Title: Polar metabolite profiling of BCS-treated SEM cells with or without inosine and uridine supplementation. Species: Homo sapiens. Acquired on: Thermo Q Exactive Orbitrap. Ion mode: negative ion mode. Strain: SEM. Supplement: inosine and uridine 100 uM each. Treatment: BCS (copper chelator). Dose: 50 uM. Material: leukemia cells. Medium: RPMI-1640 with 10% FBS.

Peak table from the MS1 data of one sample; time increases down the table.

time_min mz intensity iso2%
13.59 395.046 4.2e4 -
13.59 265.148 2.3e4 -
13.61 259.009 2.4e5 -
13.61 175.034 9.0e4 -
13.61 394.986 6.8e4 -
13.61 315.000 6.6e4 -
13.61 236.912 3.2e4 -
13.61 269.030 3.1e4 -
13.61 294.974 2.6e4 -
13.61 269.212 2.5e4 -
13.63 273.025 2.2e5 -
13.63 380.047 8.6e4 -
13.63 193.025 3.4e4 -
13.63 259.921 3.3e4 -
13.63 159.067 3.3e4 -
13.63 242.962 2.6e4 -
13.65 336.057 2.1e5 -
13.65 241.003 3.7e4 -
13.65 203.021 3.6e4 -
13.65 334.998 3.6e4 -
13.65 216.052 2.6e4 -
13.67 370.042 4.2e4 -
13.67 424.054 3.0e4 -
13.67 479.049 3.0e4 -
13.67 445.062 3.0e4 -
13.67 219.042 2.8e4 -
13.67 153.993 2.8e4 -
13.67 383.969 2.4e4 -
13.69 422.996 1.1e5 -
13.69 379.006 8.6e4 -
13.69 92.027 3.7e4 -
13.69 108.005 3.4e4 -
13.69 187.062 3.3e4 -
13.69 599.028 3.2e4 -
13.71 174.014 7.0e4 -
13.71 231.051 3.8e4 -
13.71 334.050 3.4e4 -
13.71 194.988 3.0e4 -
13.71 102.020 2.9e4 -
13.71 136.864 2.8e4 -
13.71 450.999 2.4e4 -
13.73 129.021 1.6e6 -
13.73 80.965 8.3e5 -
13.73 285.025 3.3e5 -
13.73 206.031 3.3e4 -
13.73 243.015 3.1e4 -
13.73 166.052 2.7e4 -
13.73 277.020 2.5e4 -
13.73 183.031 2.3e4 -
13.75 207.016 1.6e5 -
13.75 175.018 8.8e4 -
13.75 351.057 7.2e4 -
13.75 332.063 6.2e4 -
13.75 157.052 3.1e4 -
13.75 226.182 3.0e4 -
13.75 135.058 3.0e4 -
13.77 356.976 5.0e4 -
13.77 335.008 5.0e4 -
13.77 359.043 3.7e4 -
13.77 175.087 3.1e4 -
13.77 258.008 2.8e4 -
13.77 330.980 2.2e4 -
13.77 305.016 2.2e4 -
13.79 271.009 1.0e5 -
13.79 369.008 7.1e4 -
13.79 398.958 3.9e4 -
13.79 253.002 3.9e4 -
13.79 235.122 2.5e4 -
13.79 138.943 2.4e4 -
13.81 317.015 1.2e5 -
13.81 319.013 6.8e4 -
13.81 347.048 5.0e4 -
13.81 155.011 3.3e4 -
13.81 463.072 3.3e4 -
13.81 359.062 3.0e4 -
13.81 329.015 2.7e4 -
13.81 314.887 2.7e4 -
13.81 387.057 2.5e4 -
13.81 130.052 2.5e4 -
13.83 333.046 2.1e5 -
13.83 382.965 1.5e5 -
13.83 541.067 1.2e5 -
13.83 350.034 3.4e4 -
13.83 143.036 2.6e4 -
13.83 209.977 2.5e4 -
13.83 204.031 2.3e4 -
13.85 90.028 2.7e4 -
13.85 125.902 2.6e4 -
13.85 171.001 2.6e4 -
13.85 77.970 2.4e4 -
13.87 140.984 4.5e4 -
13.87 175.036 3.2e4 -
13.89 80.965 8.6e5 -
13.89 175.019 6.1e4 -
13.89 188.021 3.0e4 -
13.89 194.047 2.9e4 -
13.89 151.052 2.7e4 -
13.89 542.071 2.7e4 -
13.89 123.058 2.5e4 -
13.89 216.993 2.4e4 -
